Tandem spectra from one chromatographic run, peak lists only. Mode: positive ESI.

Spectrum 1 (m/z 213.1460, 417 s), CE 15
VERY STRONG, >70%: m/z 91.1134
STRONG, 30-70%: m/z 50.9229; 69.9618; 69.9704; 97.0644; 172.8327; 202.1735
MEDIUM, 10-30%: m/z 54.9578; 55.8997; 71.0445; 79.0508; 86.9975; 101.9332; 119.8614; 133.1464; 141.9415; 155.8725; 160.8542; 166.1035; 197.0427; 201.2390; 202.8765

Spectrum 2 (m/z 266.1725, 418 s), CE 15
VERY STRONG, >70%: m/z 152.9250; 156.8893; 181.8606
STRONG, 30-70%: m/z 142.0742; 153.9112; 156.8822; 158.8882; 172.9094; 184.8843; 185.8856; 194.0529; 198.9330; 227.1454
MEDIUM, 10-30%: m/z 109.0078; 136.8943; 146.8966; 167.8715; 169.0714; 184.8900; 195.9114; 235.1364; 249.1021

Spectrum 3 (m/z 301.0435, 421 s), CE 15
VERY STRONG, >70%: m/z 168.9152
STRONG, 30-70%: m/z 94.0389; 127.8636; 245.8768
MEDIUM, 10-30%: m/z 77.0373; 88.0207; 91.0560; 108.1097; 113.0242; 118.9646; 121.1209; 128.8729; 130.9231; 150.1306; 155.9105; 163.9515; 167.9919; 186.9140; 194.9093; 196.8893; 197.1891; 266.7258

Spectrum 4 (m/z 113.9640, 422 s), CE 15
VERY STRONG, >70%: m/z 62.5506
WEAK, <10%: m/z 62.5826; 77.0403; 77.0434; 77.4951

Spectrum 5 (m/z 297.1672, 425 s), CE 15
VERY STRONG, >70%: m/z 297.1676
STRONG, 30-70%: m/z 260.2905
MEDIUM, 10-30%: m/z 70.0269; 74.0349; 102.0613; 123.1620; 183.9680
WEAK, <10%: m/z 57.9958; 64.8971; 69.0864; 71.0656; 88.1166; 94.0315; 118.0932; 124.1372; 134.0309; 135.1327; 177.8180; 181.7824; 189.9318; 213.2068; 277.3072

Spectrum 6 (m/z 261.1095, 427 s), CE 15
VERY STRONG, >70%: m/z 133.9114; 220.9191
STRONG, 30-70%: m/z 91.0555; 95.0847; 132.9072; 151.1017; 151.9240; 162.0656; 167.9928; 178.9971; 183.1234; 186.8756; 188.1066; 203.8649; 231.1057; 242.2441
MEDIUM, 10-30%: m/z 126.9166; 131.9831; 133.0887; 147.9848; 169.9337; 205.9414

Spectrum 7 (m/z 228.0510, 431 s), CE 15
VERY STRONG, >70%: m/z 86.0972
STRONG, 30-70%: m/z 101.9642; 117.0484; 129.8965; 132.9037; 171.1187; 187.0989; 190.0965; 202.1004; 216.1151

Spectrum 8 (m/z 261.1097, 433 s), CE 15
VERY STRONG, >70%: m/z 61.9194; 69.9462; 82.9559; 132.8291; 157.1071; 191.8641; 197.1135; 214.2567; 257.1337
STRONG, 30-70%: m/z 63.8918; 92.0225; 129.8616; 143.1714; 161.8933; 174.1277; 208.7752; 224.7738; 229.8268; 233.1178; 244.1459; 245.0620; 258.0467

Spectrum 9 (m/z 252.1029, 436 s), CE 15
VERY STRONG, >70%: m/z 131.0606
STRONG, 30-70%: m/z 112.9903; 132.9036; 166.9862; 170.9237; 198.1293; 238.1250
MEDIUM, 10-30%: m/z 55.9327; 117.0711; 129.9606; 150.0664; 151.0505; 152.0182; 152.9096; 168.9243; 172.8698; 173.0756; 177.9345; 195.1047; 211.9902; 233.2268; 236.9390

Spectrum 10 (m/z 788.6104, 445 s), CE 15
VERY STRONG, >70%: m/z 184.0738
MEDIUM, 10-30%: m/z 788.6150
WEAK, <10%: m/z 60.0812; 86.0970; 87.0994; 124.9981; 125.0013; 125.1236; 125.9998; 184.1027; 185.0785; 186.0791; 502.7281; 649.5119; 650.5213; 651.5425; 729.8576; 733.4341; 778.9184; 786.5952

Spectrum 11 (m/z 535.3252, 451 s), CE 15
VERY STRONG, >70%: m/z 535.3271
WEAK, <10%: m/z 115.0899; 130.9204; 137.0976; 147.0987; 155.0049; 168.0159; 184.0698; 184.0785; 184.8880; 256.0028; 310.2641; 357.1996; 362.7779; 420.2029; 442.2253; 459.0921; 471.9398; 494.7980; 495.2963; 515.9702; 532.9771

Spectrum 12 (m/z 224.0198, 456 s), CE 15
VERY STRONG, >70%: m/z 137.9629; 191.0072
STRONG, 30-70%: m/z 97.9697; 119.0849; 121.0228; 127.8675; 128.0655; 133.9081; 135.0157; 152.0622; 153.0715; 155.0713; 165.0677; 166.9846; 170.0981; 182.9948; 195.1015; 224.0205
MEDIUM, 10-30%: m/z 136.0196; 152.0672; 176.0803; 183.1135

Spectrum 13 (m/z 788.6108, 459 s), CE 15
VERY STRONG, >70%: m/z 184.0736
WEAK, <10%: m/z 86.0967; 124.9991; 166.0624; 167.0679; 185.0768; 186.0788; 593.3546; 647.4936; 649.4982; 649.5208; 650.5125; 693.0928; 788.6042; 788.6179

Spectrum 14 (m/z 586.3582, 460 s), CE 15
VERY STRONG, >70%: m/z 586.3591
WEAK, <10%: m/z 116.0493; 265.2763; 314.2032; 318.8728; 329.1944; 349.1779; 381.2621; 456.9012; 465.3346; 467.6997; 485.1969; 496.7515; 514.3030; 522.2424; 558.7549; 564.6752; 565.3078; 565.3310; 572.5491; 572.8250; 582.9609

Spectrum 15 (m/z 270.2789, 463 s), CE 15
VERY STRONG, >70%: m/z 189.9603; 270.2788
STRONG, 30-70%: m/z 144.0293; 149.0235; 185.0862; 189.9411; 189.9668; 190.9617; 207.9721; 207.9803; 208.9701; 208.9795; 211.1273; 215.0832; 226.1549; 227.9037; 228.9178; 231.8979; 238.1363; 253.0359
MEDIUM, 10-30%: m/z 72.9990; 187.1468

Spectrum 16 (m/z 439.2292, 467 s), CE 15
VERY STRONG, >70%: m/z 439.2316
MEDIUM, 10-30%: m/z 124.9925; 144.1037; 172.2247; 184.0731; 195.0343; 256.9887; 260.0660; 289.1771; 354.6884; 400.2938; 406.2223; 413.3025; 420.3030
WEAK, <10%: m/z 184.8947; 205.9198; 215.1483; 241.1973; 251.1306; 329.1006; 363.2437; 393.2412

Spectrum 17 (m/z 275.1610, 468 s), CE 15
VERY STRONG, >70%: m/z 201.0429
STRONG, 30-70%: m/z 195.9087; 219.0594; 257.1353; 275.1579; 275.1651
MEDIUM, 10-30%: m/z 77.0394; 97.0095; 133.0195; 150.9129; 156.0923; 167.9167; 177.0232; 185.0834; 190.0768; 191.1064; 193.1739; 195.0955; 199.0372; 200.0520; 241.0922; 249.1632

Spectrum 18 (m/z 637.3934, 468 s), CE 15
VERY STRONG, >70%: m/z 637.3984
WEAK, <10%: m/z 133.0853; 150.1778; 160.9768; 239.0602; 276.2032; 298.1351; 339.0903; 370.2493; 471.7122; 522.9846; 540.6110; 544.6014; 552.1731; 582.0734; 594.5791; 595.2432; 602.3627; 605.2629; 613.8522; 629.3713; 635.3577

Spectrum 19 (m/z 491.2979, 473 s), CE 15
VERY STRONG, >70%: m/z 491.2992
MEDIUM, 10-30%: m/z 430.1688
WEAK, <10%: m/z 91.0522; 104.1110; 232.1115; 247.0844; 279.8726; 289.1795; 291.0421; 308.0453; 338.1084; 367.3585; 381.6826; 392.6889; 414.1685; 416.3277; 434.0149; 453.7537; 475.1725; 475.2860; 483.2589; 486.2714

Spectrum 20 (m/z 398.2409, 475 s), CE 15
VERY STRONG, >70%: m/z 398.2400
WEAK, <10%: m/z 57.9532; 67.8800; 69.9081; 77.9054; 120.9829; 176.8639; 184.0754; 189.8567; 197.0918; 207.7914; 209.0490; 239.2053; 264.2755; 271.1671; 274.2704; 284.3391; 316.7672; 318.1085; 321.2099; 370.0709; 370.7292

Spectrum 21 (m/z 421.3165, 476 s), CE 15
VERY STRONG, >70%: m/z 376.2583
STRONG, 30-70%: m/z 377.2617
WEAK, <10%: m/z 93.0716; 94.0744; 109.0046; 131.0164; 132.9805; 150.1370; 158.8127; 162.9441; 191.1173; 203.1115; 224.1179; 244.0186; 297.2456; 336.7578; 341.1711; 347.6645; 378.2607; 378.2697; 403.1320; 417.7195

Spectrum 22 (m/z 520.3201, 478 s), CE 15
VERY STRONG, >70%: m/z 520.3203
WEAK, <10%: m/z 70.0707; 112.9480; 115.8544; 118.0782; 119.0039; 135.8637; 288.9727; 299.9192; 307.1786; 364.1288; 370.1052; 384.4070; 400.1146; 404.2391; 414.3551; 446.2784; 466.6894; 477.8799; 491.5821; 492.6550; 500.9651

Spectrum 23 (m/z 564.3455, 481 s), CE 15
VERY STRONG, >70%: m/z 564.3459
WEAK, <10%: m/z 133.0825; 314.0928; 326.9221; 343.1883; 373.1950; 375.0471; 384.8028; 415.6504; 426.4843; 437.2879; 442.1111; 451.0865; 469.2774; 481.2370; 486.2621; 498.3162; 520.6321; 526.3124; 540.7146; 544.9970; 547.9900

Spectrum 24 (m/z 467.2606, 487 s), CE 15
VERY STRONG, >70%: m/z 467.2607
WEAK, <10%: m/z 85.0795; 124.9997; 184.0740; 195.9022; 211.0965; 257.1751; 293.8977; 312.3463

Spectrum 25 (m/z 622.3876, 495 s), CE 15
VERY STRONG, >70%: m/z 622.3874
WEAK, <10%: m/z 621.4185; 622.4213; 622.7093; 622.8452

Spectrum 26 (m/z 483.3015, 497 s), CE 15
VERY STRONG, >70%: m/z 483.3012
WEAK, <10%: m/z 147.0475; 199.0951; 242.1104; 341.1884; 345.2428; 413.2453; 429.0786; 439.6754; 441.5417; 471.7109; 479.1505

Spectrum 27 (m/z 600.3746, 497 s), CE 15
VERY STRONG, >70%: m/z 600.3746
WEAK, <10%: m/z 599.8825

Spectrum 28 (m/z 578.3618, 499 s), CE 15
VERY STRONG, >70%: m/z 578.3621
WEAK, <10%: m/z 56.0371

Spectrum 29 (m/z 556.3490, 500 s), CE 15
VERY STRONG, >70%: m/z 556.3483
WEAK, <10%: m/z 535.6454

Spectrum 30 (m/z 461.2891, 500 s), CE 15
VERY STRONG, >70%: m/z 461.2893
WEAK, <10%: m/z 125.0581; 167.9959; 187.0359; 195.9028; 223.0137; 239.0586; 275.1617; 289.2204; 314.2017; 317.1836; 358.1753; 361.0129; 363.2350; 385.2935; 393.0841; 408.3753; 418.0207; 425.2575; 429.2391; 451.1087; 454.9825

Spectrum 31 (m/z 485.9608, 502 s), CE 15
VERY STRONG, >70%: m/z 485.9599
WEAK, <10%: m/z 123.1167; 130.9821; 151.0719; 200.8444; 210.1231; 211.0067; 215.9558; 247.0186; 266.0623; 275.2001; 349.9861; 352.0631; 354.8160; 373.2159; 408.2779; 416.2789; 424.7633; 446.1485; 447.1522; 460.7965; 484.3021

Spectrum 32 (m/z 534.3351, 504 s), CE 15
VERY STRONG, >70%: m/z 534.3351
WEAK, <10%: m/z 475.2447

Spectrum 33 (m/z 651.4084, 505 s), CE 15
VERY STRONG, >70%: m/z 651.4083
WEAK, <10%: m/z 651.7273; 651.7385

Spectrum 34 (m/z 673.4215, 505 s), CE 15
VERY STRONG, >70%: m/z 673.4220
WEAK, <10%: m/z 607.3603

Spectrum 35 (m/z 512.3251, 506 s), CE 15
VERY STRONG, >70%: m/z 512.3230
WEAK, <10%: m/z 59.0513; 104.1081; 302.2666; 311.2609; 457.2302; 457.2399

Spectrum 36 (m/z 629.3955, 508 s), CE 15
VERY STRONG, >70%: m/z 629.3958
WEAK, <10%: m/z 51.8942

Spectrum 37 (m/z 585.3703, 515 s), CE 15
VERY STRONG, >70%: m/z 585.3698
WEAK, <10%: m/z 184.0741

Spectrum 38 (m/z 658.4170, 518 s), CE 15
VERY STRONG, >70%: m/z 658.4171

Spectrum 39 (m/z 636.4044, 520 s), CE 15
VERY STRONG, >70%: m/z 636.4043
WEAK, <10%: m/z 635.4314; 636.4528; 636.7274

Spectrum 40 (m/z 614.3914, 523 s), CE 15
VERY STRONG, >70%: m/z 614.3914
WEAK, <10%: m/z 614.4260

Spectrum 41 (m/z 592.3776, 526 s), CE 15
VERY STRONG, >70%: m/z 592.3783
WEAK, <10%: m/z 591.4054; 592.3036; 592.3428; 592.6844; 592.7016

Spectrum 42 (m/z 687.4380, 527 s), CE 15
VERY STRONG, >70%: m/z 687.4384
WEAK, <10%: m/z 686.0932; 686.4139; 686.4373

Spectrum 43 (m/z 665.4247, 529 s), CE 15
VERY STRONG, >70%: m/z 665.4247
WEAK, <10%: m/z 665.8933

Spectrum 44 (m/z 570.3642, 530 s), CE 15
VERY STRONG, >70%: m/z 570.3647
WEAK, <10%: m/z 104.1074; 184.0743; 510.2650; 511.2695

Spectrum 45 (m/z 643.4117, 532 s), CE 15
VERY STRONG, >70%: m/z 643.4111
WEAK, <10%: m/z 642.0782; 642.4035; 642.7374

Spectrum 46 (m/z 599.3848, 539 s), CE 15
VERY STRONG, >70%: m/z 599.3858
WEAK, <10%: m/z 598.0457; 598.3797

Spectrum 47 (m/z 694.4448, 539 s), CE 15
VERY STRONG, >70%: m/z 694.4454
WEAK, <10%: m/z 694.0876; 694.7621

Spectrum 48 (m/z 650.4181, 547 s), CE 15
VERY STRONG, >70%: m/z 650.4189
WEAK, <10%: m/z 89.0605

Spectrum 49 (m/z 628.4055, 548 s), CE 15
VERY STRONG, >70%: m/z 628.4058
WEAK, <10%: m/z 628.4536

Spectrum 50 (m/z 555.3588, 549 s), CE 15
VERY STRONG, >70%: m/z 555.3585
WEAK, <10%: m/z 171.1414; 339.8496; 387.2404; 434.2464; 481.1744; 490.6801; 539.9697; 548.6256; 549.8046; 553.6862

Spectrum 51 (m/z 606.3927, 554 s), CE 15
VERY STRONG, >70%: m/z 606.3932
WEAK, <10%: m/z 184.0744; 270.2809; 384.2384; 532.7354; 545.0179

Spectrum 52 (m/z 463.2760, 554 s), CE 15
VERY STRONG, >70%: m/z 463.2780
STRONG, 30-70%: m/z 337.1602
MEDIUM, 10-30%: m/z 127.0381; 133.0892; 199.0940; 310.2541; 337.1659; 338.1658; 418.3393; 424.3986

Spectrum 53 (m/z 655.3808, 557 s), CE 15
VERY STRONG, >70%: m/z 655.3802
WEAK, <10%: m/z 654.4052; 655.0787; 655.1504; 655.4223; 655.7433; 655.7765

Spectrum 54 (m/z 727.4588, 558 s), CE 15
VERY STRONG, >70%: m/z 727.4587
WEAK, <10%: m/z 463.2509

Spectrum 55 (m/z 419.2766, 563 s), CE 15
VERY STRONG, >70%: m/z 419.2765
WEAK, <10%: m/z 86.0983; 105.0687; 163.0136; 252.0686; 293.1338; 293.1410; 352.6769

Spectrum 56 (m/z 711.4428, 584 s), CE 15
VERY STRONG, >70%: m/z 711.4374
STRONG, 30-70%: m/z 528.4758
MEDIUM, 10-30%: m/z 133.0873; 389.2136; 431.2577; 447.2674; 459.2954; 467.7878; 471.4313; 487.3043; 588.5878; 642.4979; 649.1406; 651.3924; 652.4727; 677.8238; 677.9240; 687.7809; 692.6960; 694.4368; 695.6342; 699.2266

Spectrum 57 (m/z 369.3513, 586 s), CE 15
VERY STRONG, >70%: m/z 105.0698; 147.1167; 369.3503
STRONG, 30-70%: m/z 91.0542; 95.0860; 107.0855; 109.1013; 119.0859; 121.1014; 133.1010; 135.1178; 161.1320
MEDIUM, 10-30%: m/z 67.0543; 81.0701; 93.0692; 145.1037; 149.1328; 175.1487; 176.1505; 187.1477; 215.1821; 243.2071

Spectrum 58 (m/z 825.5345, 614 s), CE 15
VERY STRONG, >70%: m/z 825.5270
STRONG, 30-70%: m/z 184.0734; 253.1558; 375.9652; 435.2509; 624.3718; 637.0620; 645.4859; 725.4309; 761.3928; 765.4647; 766.4773; 773.4927; 812.4971; 823.4999
MEDIUM, 10-30%: m/z 413.8983; 455.2753; 540.5923; 549.2913; 683.2216; 687.0664; 700.4023

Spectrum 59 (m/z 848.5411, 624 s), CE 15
VERY STRONG, >70%: m/z 780.5485
STRONG, 30-70%: m/z 781.5576
MEDIUM, 10-30%: m/z 597.4858; 721.4697; 722.4836; 848.5363
WEAK, <10%: m/z 146.9812; 345.1878; 437.2622; 597.4731; 598.4823; 641.0031; 719.2797; 753.5079; 753.7209; 766.9180; 781.5367; 782.5516; 816.5252; 835.5154; 845.7694; 846.9329

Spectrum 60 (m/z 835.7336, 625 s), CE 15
VERY STRONG, >70%: m/z 184.0763; 650.0078; 819.0193; 822.9185
STRONG, 30-70%: m/z 80.0598; 184.0700; 449.5323; 474.8833; 598.0887; 630.7835; 651.9074; 714.7625; 723.4753; 751.7294; 775.5227; 776.5901; 779.5464; 815.0810; 823.0804; 823.7208; 823.8445; 834.0177

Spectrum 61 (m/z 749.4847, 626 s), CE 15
VERY STRONG, >70%: m/z 544.6601; 715.2386; 749.4932
STRONG, 30-70%: m/z 89.0587; 133.0863; 366.2333; 370.2165; 406.9059; 436.2764; 467.8747; 483.8931; 538.3264; 539.0021; 581.1119; 584.3570; 702.4167; 703.7963; 716.9562; 722.4601; 733.7765; 739.1228; 744.6589

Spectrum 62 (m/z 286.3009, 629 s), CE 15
VERY STRONG, >70%: m/z 286.3022
WEAK, <10%: m/z 98.1364; 117.1113; 130.1226; 151.1230; 176.0532; 189.0978; 204.1455; 210.2589; 215.1046; 228.0193; 247.0329; 248.1358; 248.7206; 248.7522; 249.0486; 253.0391; 254.1610; 255.1640; 264.1475

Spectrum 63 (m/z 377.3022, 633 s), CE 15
VERY STRONG, >70%: m/z 377.3003
WEAK, <10%: m/z 109.1007; 121.0998; 124.8697; 140.0518; 149.1345; 157.1061; 187.1196; 217.1942; 252.1750; 264.1896; 290.2328; 293.0794; 306.0590; 320.0993; 322.2336; 324.0778; 347.1387; 350.2727; 352.2150; 354.9272; 375.6899

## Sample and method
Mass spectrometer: Waters SYNAPT G2-S
